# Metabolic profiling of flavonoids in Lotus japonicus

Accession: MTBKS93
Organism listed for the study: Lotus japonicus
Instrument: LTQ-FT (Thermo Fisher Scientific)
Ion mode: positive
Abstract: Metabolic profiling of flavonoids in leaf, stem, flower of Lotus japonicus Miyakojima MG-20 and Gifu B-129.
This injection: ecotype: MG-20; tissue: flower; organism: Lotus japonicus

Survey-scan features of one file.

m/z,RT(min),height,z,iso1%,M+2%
540.945,32.78,2.2e4,-,-,-
665.111,32.78,5.6e4,1,39,-
376.038,32.78,5.4e4,-,-,-
249.206,32.78,3.9e4,1,16,-
1277.292,32.78,2.8e4,-,-,-
1270.329,32.78,2.6e4,-,-,-
380.032,32.78,2.5e4,-,-,-
611.287,32.79,1.9e4,-,-,-
759.209,32.80,4.6e4,-,-,-
209.053,32.80,3.3e4,-,-,-
209.051,32.80,2.5e4,-,-,-
646.631,32.80,2.4e4,-,-,-
1131.154,32.80,1.7e4,-,-,-
1253.303,32.81,9.5e4,1,64,24
629.161,32.81,9.1e4,-,-,-
871.169,32.81,3.0e4,2,74,-
959.704,32.81,2.9e4,-,-,-
260.113,32.81,2.7e4,-,-,-
266.232,32.81,2.3e4,-,-,-
1271.333,32.81,1.6e4,-,-,-
558.096,32.82,2.1e4,-,-,-
1291.257,32.83,3.3e4,1,56,-
654.115,32.83,2.3e4,2,52,-
1315.216,32.83,2.3e4,1,61,-
376.038,32.85,6.0e4,-,-,-
646.129,32.85,5.4e4,-,-,-
1307.222,32.85,5.3e4,1,63,25
1235.428,32.85,3.3e4,1,89,-
271.188,32.85,2.8e4,-,-,-
959.203,32.85,2.7e4,1,49,-
630.163,32.85,1.7e4,-,-,-
1118.671,32.86,2.3e4,-,-,-
313.575,32.86,7.1e4,2,58,-
628.146,32.86,5.7e4,-,-,-
1272.345,32.89,2.4e4,-,-,-
249.206,32.91,3.4e4,1,17,-
209.052,32.91,1.6e4,-,-,-
666.233,32.92,4.2e4,1,35,-
655.187,32.92,3.4e4,1,48,-
266.232,32.92,2.8e4,-,-,-
